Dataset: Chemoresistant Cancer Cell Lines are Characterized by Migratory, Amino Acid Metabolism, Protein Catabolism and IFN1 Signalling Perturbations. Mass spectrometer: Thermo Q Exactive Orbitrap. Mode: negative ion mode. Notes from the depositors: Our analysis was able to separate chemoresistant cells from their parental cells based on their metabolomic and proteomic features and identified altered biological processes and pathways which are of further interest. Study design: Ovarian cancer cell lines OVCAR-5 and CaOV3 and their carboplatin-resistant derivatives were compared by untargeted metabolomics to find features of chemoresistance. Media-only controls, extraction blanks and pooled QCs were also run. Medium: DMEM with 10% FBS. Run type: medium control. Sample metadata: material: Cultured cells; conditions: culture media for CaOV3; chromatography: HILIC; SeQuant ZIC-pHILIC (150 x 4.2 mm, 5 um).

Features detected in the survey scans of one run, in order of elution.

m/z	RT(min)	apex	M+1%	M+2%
321.783	11.58	1.4e6	-	-
341.747	11.58	1.1e6	-	-
386.698	11.58	9.6e5	-	-
361.676	11.58	8.9e5	-	-
319.785	11.58	8.2e5	-	-
150.921	11.58	7.6e5	-	-
355.683	11.58	7.3e5	-	-
124.991	11.58	6.7e5	-	-
290.797	11.58	6.4e5	-	-
428.682	11.58	5.2e5	-	-
430.680	11.58	4.8e5	-	-
152.919	11.58	3.6e5	-	-
241.851	11.59	2.8e5	-	-
244.896	11.59	2.7e5	-	-
239.853	11.59	2.7e5	-	-
400.860	11.61	5.1e5	-	-
123.988	11.63	1.3e6	-	-
209.949	11.63	4.8e5	-	-
225.926	11.63	3.3e5	-	-
231.943	11.63	3.1e5	-	-
250.891	11.64	2.1e6	-	-
242.078	11.64	1.2e6	-	-
273.076	11.64	7.0e5	-	-
294.730	11.64	2.7e5	-	-
275.943	11.66	9.8e5	-	-
243.899	11.66	5.8e5	-	-
402.859	11.66	5.3e5	-	-
323.782	11.66	4.7e5	-	-
375.839	11.66	3.8e5	-	-
343.745	11.66	2.7e5	-	-
222.874	11.67	1.5e6	-	-
277.941	11.67	4.7e5	-	-
205.800	11.67	3.1e5	-	-
203.802	11.67	3.1e5	-	-
255.890	11.67	2.9e5	-	-
224.871	11.69	1.1e6	-	-
226.869	11.69	7.6e5	-	-
214.022	11.69	2.8e5	-	-
373.842	11.72	3.6e5	-	-
146.082	11.73	1.0e6	-	-
101.024	11.73	3.0e5	-	-
288.156	11.76	5.6e5	-	-
230.958	11.76	4.0e5	-	-
269.968	11.76	3.4e5	-	-
250.922	11.76	3.2e5	-	-
203.870	11.76	3.1e5	-	-
248.924	11.78	4.2e5	-	-
203.814	11.79	3.3e5	-	-
516.329	11.81	3.7e5	-	-
243.062	11.82	1.9e6	-	-
96.935	11.84	2.0e6	-	-
147.055	11.84	4.0e5	-	-
101.060	11.84	3.7e5	-	-
98.934	11.87	1.1e6	-	-
244.065	11.87	2.5e5	-	-
526.458	11.88	7.7e5	-	-
536.446	11.88	3.2e5	-	-
146.054	11.90	2.6e6	-	-
96.935	11.90	2.2e6	-	-
528.456	11.90	1.5e6	-	-
242.949	11.90	9.3e5	-	-
244.946	11.90	7.2e5	-	-
534.449	11.90	6.9e5	-	-
314.694	11.90	6.3e5	-	-
194.834	11.90	4.1e5	-	-
428.560	11.90	3.9e5	-	-
310.698	11.90	3.9e5	-	-
316.691	11.90	3.5e5	-	-
253.086	11.90	3.1e5	-	-
342.844	11.90	2.9e5	-	-
145.062	11.90	2.6e5	-	-
530.453	11.91	1.4e6	-	-
532.451	11.91	1.1e6	-	-
312.696	11.91	6.7e5	-	-
196.832	11.91	4.7e5	-	-
163.061	11.91	3.8e5	-	-
137.954	11.91	2.9e5	-	-
430.558	11.93	6.3e5	-	-
340.960	11.93	3.2e5	-	-
342.958	11.94	3.3e5	-	-
432.555	11.96	4.6e5	-	-
434.553	11.96	3.6e5	-	-
277.932	12.00	2.9e5	-	-
179.056	12.02	6.2e5	-	-
175.061	12.02	6.1e5	-	-
232.739	12.03	2.9e5	-	-
206.046	12.03	2.8e5	-	-
180.033	12.05	9.1e5	-	-
205.866	12.05	3.4e5	-	-
199.134	12.05	3.1e5	-	-
226.164	12.06	7.6e5	-	-
196.004	12.06	5.2e5	-	-
306.898	12.06	3.0e5	-	-
234.770	12.06	2.8e5	-	-
198.001	12.06	2.7e5	-	-
304.900	12.08	5.8e5	-	-
195.995	12.08	5.6e5	-	-
197.992	12.08	4.0e5	-	-
678.499	12.08	3.9e5	-	-
168.050	12.08	3.3e5	-	-
149.045	12.10	4.8e5	-	-
210.991	12.10	4.3e5	-	-
588.203	12.10	4.0e5	-	-
739.496	12.11	1.2e6	-	-
315.863	12.11	3.6e5	-	-
311.868	12.11	3.2e5	-	-
217.965	12.11	3.2e5	-	-
393.833	12.11	2.8e5	-	-
199.991	12.11	2.6e5	-	-
213.970	12.13	2.2e6	-	-
215.967	12.13	1.6e6	-	-
740.494	12.13	1.4e6	43	-
295.072	12.13	6.9e5	-	-
302.902	12.13	5.3e5	-	-
586.206	12.13	4.3e5	-	-
297.070	12.13	4.1e5	-	-
372.221	12.13	3.5e5	-	-
222.804	12.13	2.6e5	-	-
677.495	12.14	8.1e5	-	-
169.098	12.14	2.6e5	-	-
122.085	12.16	1.6e6	-	-
587.200	12.16	1.6e6	-	-
313.866	12.16	5.1e5	-	-
255.132	12.16	4.5e5	-	-
253.998	12.16	2.6e5	-	-
452.331	12.17	1.1e6	-	-
532.451	12.25	6.4e5	-	-
407.043	12.26	8.4e5	20	59
105.019	12.26	8.1e5	-	-
203.868	12.26	4.0e5	-	-
203.018	12.29	3.7e5	-	-
411.039	12.32	3.3e5	-	-
170.997	12.34	5.2e5	-	-
290.088	12.34	4.7e5	-	-
585.203	12.35	1.2e6	-	-
309.852	12.35	2.9e5	-	-
193.980	12.35	2.6e5	-	-
213.952	12.38	1.7e6	-	-
302.885	12.38	8.2e5	-	-
589.198	12.38	5.5e5	-	-
253.086	12.38	5.4e5	-	-
215.949	12.38	3.9e5	-	-
391.816	12.38	3.4e5	-	-
304.882	12.38	2.7e5	-	-
211.954	12.40	2.2e6	-	-
307.867	12.40	6.0e5	-	-
313.848	12.40	3.6e5	-	-
120.070	12.41	7.9e5	-	-
311.850	12.41	4.2e5	-	-
193.988	12.41	3.4e5	-	-
300.887	12.43	5.9e5	-	-
154.048	12.43	2.6e5	-	-
260.012	12.44	3.4e5	-	-
179.056	12.47	1.4e6	-	-
305.869	12.47	4.0e5	-	-
192.087	12.49	6.4e5	-	-
325.984	12.49	3.3e5	-	-
232.739	12.49	2.7e5	-	-
251.101	12.50	3.6e5	-	-
526.458	12.58	9.0e5	-	-
338.652	12.58	3.2e5	-	-
173.082	12.58	2.7e5	-	-
199.083	12.58	2.6e5	-	-
328.664	12.60	2.0e6	-	-
530.453	12.60	1.9e6	-	-
96.935	12.60	1.8e6	-	-
528.456	12.60	1.6e6	-	-
532.451	12.60	1.4e6	-	-
534.449	12.60	6.9e5	-	-
430.557	12.60	6.6e5	-	-
434.553	12.60	3.9e5	-	-
231.109	12.61	4.9e5	-	-
196.832	12.61	3.7e5	-	-
536.446	12.61	2.9e5	-	-
316.692	12.63	4.4e5	-	-
194.834	12.63	3.9e5	-	-
310.698	12.64	4.6e5	-	-
98.967	12.64	3.7e5	-	-
242.949	12.66	9.5e5	-	-
244.946	12.66	7.1e5	-	-
432.555	12.66	5.6e5	-	-
428.560	12.66	4.8e5	-	-
101.060	12.66	4.3e5	-	-
149.045	12.66	4.0e5	-	-
232.928	12.69	9.4e5	-	-
234.926	12.72	6.6e5	-	-
222.098	12.73	4.0e5	-	-
342.119	12.76	4.3e5	-	-
168.077	12.78	3.1e5	-	-
105.019	12.81	1.5e6	-	-
405.103	12.81	4.2e5	-	-
295.084	12.81	3.8e5	-	-
427.086	12.81	3.5e5	-	-
277.965	12.82	5.4e5	-	-
175.061	12.84	4.1e5	-	-
190.093	12.85	1.2e6	-	-
290.088	12.85	7.2e5	-	-
348.005	12.85	6.1e5	-	-
383.121	12.85	4.8e5	35	-
279.962	12.85	4.6e5	-	-
487.305	12.85	4.5e5	-	-
242.041	12.87	1.8e6	12	-
308.012	12.87	1.1e6	15	-
205.867	12.87	2.6e5	-	-
311.115	12.87	2.6e5	-	-
173.043	12.88	3.5e5	-	-
413.976	12.90	6.3e5	-	-
323.694	12.93	7.5e5	-	-
354.440	12.93	3.5e5	-	-
190.015	12.94	3.4e5	-	-
407.421	12.94	3.0e5	-	-
453.969	12.97	3.9e5	-	-
226.800	12.97	3.0e5	-	-
253.086	12.97	2.8e5	-	-
519.940	12.99	3.9e5	-	-
224.802	12.99	3.6e5	-	-
317.730	12.99	2.6e5	-	-
168.033	13.00	2.3e6	-	-
374.436	13.02	3.9e5	-	-
528.456	13.05	7.7e5	-	-
173.093	13.05	6.0e5	-	-
384.700	13.05	4.5e5	-	-
310.698	13.05	3.9e5	-	-
336.654	13.06	1.4e6	-	-
218.793	13.06	1.4e6	-	-
314.695	13.06	9.2e5	-	-
530.453	13.06	8.2e5	-	-
315.733	13.06	5.4e5	-	-
526.458	13.06	5.0e5	-	-
386.699	13.06	3.9e5	-	-
412.626	13.06	2.8e5	-	-
205.816	13.06	2.8e5	-	-
312.697	13.08	9.3e5	-	-
532.451	13.08	6.2e5	-	-
313.735	13.08	4.9e5	-	-
159.886	13.11	5.9e5	-	-
161.884	13.16	5.0e5	-	-
325.691	13.16	4.0e5	-	-
307.114	13.17	2.7e5	-	-
387.852	13.19	2.7e5	-	-
100.982	13.20	2.6e5	-	-
238.756	13.23	2.4e6	-	-
319.698	13.23	4.2e5	-	-
321.696	13.26	7.2e5	-	-
205.812	13.26	3.7e5	-	-
316.692	13.28	4.8e5	-	-
164.038	13.31	1.6e6	-	-
278.711	13.31	3.2e5	-	-
248.021	13.31	3.1e5	-	-
96.988	13.34	3.0e5	-	-
234.925	13.35	1.3e6	-	-
577.567	13.35	2.8e5	-	-
323.078	13.37	3.7e5	-	-
276.713	13.37	3.6e5	-	-
236.923	13.37	2.8e5	-	-
115.040	13.37	2.6e5	-	-
232.928	13.38	1.7e6	-	-
367.104	13.38	1.6e6	18	-
315.093	13.43	1.1e6	-	-
160.849	13.43	2.8e5	-	-
280.103	13.44	7.8e5	-	-
96.988	13.44	4.2e5	-	-
102.056	13.46	4.5e5	-	-
149.045	13.47	6.4e5	-	-
366.108	13.47	4.2e5	-	-
90.028	13.47	2.6e5	-	-
183.027	13.49	2.8e5	-	-
278.952	13.50	1.0e6	-	-
101.024	13.50	9.0e5	-	-
242.051	13.50	6.1e5	-	-
87.009	13.50	3.2e5	-	-
154.996	13.50	3.1e5	-	-
219.048	13.50	2.9e5	-	-
143.035	13.52	1.6e6	-	-
119.035	13.52	6.1e5	-	-
216.970	13.52	5.6e5	-	-
171.027	13.52	5.3e5	-	-
111.006	13.52	4.2e5	-	-
280.963	13.52	3.8e5	-	-
494.870	13.52	2.8e5	-	-
381.101	13.52	2.7e5	-	-
113.024	13.53	1.8e6	-	-
276.954	13.53	1.6e6	-	-
263.038	13.53	6.3e5	-	-
236.999	13.53	4.1e5	-	-
359.119	13.53	4.0e5	-	-
161.045	13.55	2.2e6	-	-
245.027	13.55	1.9e6	-	-
201.038	13.55	1.8e6	-	-
112.985	13.55	1.1e6	-	-
364.944	13.55	7.7e5	-	-
131.035	13.55	6.6e5	-	-
214.991	13.55	5.4e5	-	-
412.966	13.55	5.2e5	-	-
193.009	13.55	4.3e5	-	-
205.009	13.55	3.8e5	-	-
320.955	13.55	3.5e5	-	-
322.934	13.55	3.3e5	-	-
215.032	13.55	3.0e5	-	-
250.036	13.55	3.0e5	-	-
115.003	13.55	2.8e5	-	-
390.984	13.56	6.5e5	-	-
258.981	13.56	4.8e5	-	-
312.952	13.56	4.4e5	-	-
206.046	13.56	3.5e5	-	-
244.965	13.56	3.1e5	-	-
602.912	13.56	3.1e5	-	-
288.991	13.56	2.7e5	-	-
139.001	13.58	1.0e6	-	-
285.020	13.58	8.9e5	-	-
474.966	13.58	7.4e5	-	-
342.963	13.58	5.2e5	-	-
496.948	13.60	7.6e5	-	-
152.978	13.60	4.6e5	-	-
307.002	13.60	3.5e5	-	-
298.973	13.60	3.0e5	-	-
165.040	13.61	5.7e5	-	-
558.948	13.61	3.4e5	-	-
308.098	13.63	7.5e5	-	-
352.945	13.63	4.5e5	-	-
652.788	13.63	4.4e5	-	-
386.927	13.63	3.9e5	-	-
388.906	13.63	3.6e5	-	-
218.949	13.63	2.8e5	-	-
580.930	13.64	5.2e5	-	-
426.921	13.64	3.0e5	-	-
292.103	13.66	3.9e5	-	-
310.973	13.66	2.9e5	-	-
330.080	13.66	2.9e5	-	-
220.902	13.70	3.5e5	-	-
386.698	13.72	2.6e5	-	-
203.868	13.73	3.4e5	-	-
123.898	13.73	2.7e5	-	-
205.866	13.73	2.6e5	-	-
286.873	13.73	2.6e5	-	-
156.943	13.75	3.8e5	-	-
334.917	13.76	3.9e5	-	-
374.835	13.76	3.1e5	-	-
219.175	13.76	2.6e5	-	-
178.072	13.79	7.0e5	-	-
282.119	13.79	3.2e5	-	-
454.974	13.79	2.7e5	-	-
309.017	13.82	9.0e5	-	-
318.095	13.82	3.7e5	-	-
476.982	13.82	2.5e5	-	-
265.027	13.84	2.7e5	-	-
312.011	13.84	2.6e5	-	-
392.999	13.85	4.2e5	-	-
292.784	13.85	2.9e5	-	-
287.035	13.85	2.6e5	-	-
221.811	13.87	3.0e5	-	-
243.046	13.88	1.7e6	-	-
414.981	13.88	5.7e5	-	-
641.823	13.88	2.8e5	-	-
349.010	13.88	2.6e5	-	-
330.999	13.90	6.7e5	-	-
632.800	13.90	5.0e5	-	-
295.042	13.90	4.0e5	-	-
370.991	13.90	2.7e5	-	-
392.662	13.90	2.6e5	-	-
222.915	13.91	4.1e5	-	-
267.747	13.91	3.1e5	-	-
305.728	13.93	5.8e5	-	-
272.937	13.93	3.3e5	-	-
391.071	13.93	3.0e5	-	-
739.496	13.94	4.3e5	-	-
366.108	13.94	4.3e5	-	-
407.097	13.94	3.7e5	-	-
694.805	13.94	2.8e5	-	-
272.906	13.96	2.9e5	-	-
303.730	13.97	6.4e5	-	-
188.956	13.97	5.7e5	-	-
314.873	13.97	3.7e5	-	-
221.789	13.97	3.1e5	-	-
140.972	13.97	2.6e5	-	-
329.096	13.99	1.5e6	-	-
457.042	13.99	6.6e5	-	-
367.857	13.99	4.0e5	-	-
897.704	13.99	3.4e5	-	-
246.897	13.99	3.4e5	-	-
435.060	13.99	3.0e5	-	-
116.894	13.99	2.8e5	-	-
249.781	13.99	2.8e5	-	-
140.984	13.99	2.7e5	-	-
176.817	13.99	2.6e5	-	-
367.104	14.00	1.8e6	-	-
351.078	14.00	7.3e5	-	-
389.086	14.00	3.2e5	-	-
242.892	14.02	2.9e5	-	-
672.823	14.03	4.3e5	-	-
344.876	14.03	3.8e5	-	-
387.851	14.03	3.1e5	-	-
301.732	14.05	3.4e5	-	-
401.368	14.06	1.5e6	-	-
379.888	14.06	6.0e5	-	-
272.937	14.06	3.4e5	-	-
208.954	14.08	5.4e5	-	-
134.973	14.08	4.7e5	-	-
495.840	14.09	8.9e5	-	-
601.804	14.09	6.2e5	-	-
